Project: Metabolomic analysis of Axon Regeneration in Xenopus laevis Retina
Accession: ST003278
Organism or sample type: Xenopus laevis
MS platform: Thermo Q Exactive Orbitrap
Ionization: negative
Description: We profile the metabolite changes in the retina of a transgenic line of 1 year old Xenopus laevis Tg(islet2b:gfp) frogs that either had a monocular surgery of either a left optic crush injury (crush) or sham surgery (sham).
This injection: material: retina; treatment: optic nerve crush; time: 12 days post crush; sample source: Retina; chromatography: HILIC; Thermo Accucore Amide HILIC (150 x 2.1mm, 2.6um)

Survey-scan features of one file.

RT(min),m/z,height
4.25,314.1124,1.7e4
4.25,217.8652,1.7e4
4.25,135.0748,1.5e4
4.25,88.0027,1.2e4
4.25,197.7990,1.2e4
4.25,225.8970,1.1e4
4.25,284.0810,1.0e4
4.25,287.0781,9.9e3
4.25,300.0313,9.8e3
4.25,164.0040,8.6e3
4.25,211.0583,7.8e3
4.25,287.1515,6.4e3
4.25,199.8336,5.1e3
4.25,188.9327,4.5e3
4.27,128.9585,4.0e4
4.27,160.8384,3.9e4
4.27,231.0708,1.7e4
4.27,104.9527,1.2e4
4.27,94.9893,1.1e4
4.27,325.1845,9.7e3
4.27,109.9816,8.9e3
4.27,311.1689,7.3e3
4.27,110.8979,7.0e3
4.27,245.9473,6.2e3
4.27,436.0716,5.9e3
4.27,119.9459,5.9e3
4.27,130.9826,5.6e3
4.27,303.0503,5.5e3
4.27,195.7969,5.5e3
4.27,144.0557,4.7e3
4.29,199.7995,5.6e4
4.29,203.8439,4.5e4
4.29,180.9724,4.0e4
4.29,148.9488,3.8e4
4.29,137.0081,3.3e4
4.29,209.0613,3.1e4
4.29,107.9926,2.8e4
4.29,92.9268,2.6e4
4.29,102.9556,2.6e4
4.29,94.9238,2.3e4
4.29,186.0181,1.8e4
4.29,602.3022,1.5e4
4.29,129.9934,1.3e4
4.29,220.8140,1.3e4
4.29,594.3223,1.1e4
4.29,150.9459,1.1e4
4.29,116.0028,1.1e4
4.29,108.9008,1.0e4
4.29,70.9448,9.9e3
4.29,395.1758,9.3e3
4.29,217.8597,9.0e3
4.29,309.9584,6.3e3
4.29,188.0152,6.2e3
4.29,72.9418,5.9e3
4.29,71.0125,5.6e3
4.29,87.7154,5.5e3
4.30,177.8441,4.9e4
4.30,161.8490,4.0e4
4.30,138.9199,3.8e4
4.30,164.8387,3.0e4
4.30,253.8268,3.0e4
4.30,140.9170,2.7e4
4.30,215.8682,2.5e4
4.30,211.8304,2.5e4
4.30,165.8356,2.2e4
4.30,139.0009,1.5e4
4.30,91.0114,1.4e4
4.30,556.3176,1.2e4
4.30,166.0171,1.2e4
4.30,125.8719,1.1e4
4.30,181.8370,1.1e4
4.30,164.8991,9.4e3
4.30,166.8341,8.9e3
4.30,75.0074,8.4e3
4.30,140.9851,8.4e3
4.30,144.0343,7.3e3
4.30,127.8690,7.0e3
4.30,140.9118,7.0e3
4.30,118.9296,6.9e3
4.30,87.7145,6.9e3
4.30,530.3018,6.6e3
4.30,991.5692,5.5e3
4.30,288.0879,5.1e3
4.30,528.2865,4.2e3
4.30,116.9274,3.9e3
4.32,87.7164,6.5e3
4.34,156.0558,2.0e4
4.34,157.8717,1.4e4
4.34,170.9434,1.0e4
4.34,238.9315,9.3e3
4.34,208.0695,9.1e3
4.34,154.8977,6.3e3
4.34,384.9355,5.6e3
4.34,132.8695,5.5e3
4.36,172.9934,5.8e3
4.39,195.8151,5.8e4
4.39,199.8093,3.6e4
4.39,157.8623,2.1e4
4.39,197.8342,1.3e4
4.39,197.7328,1.1e4
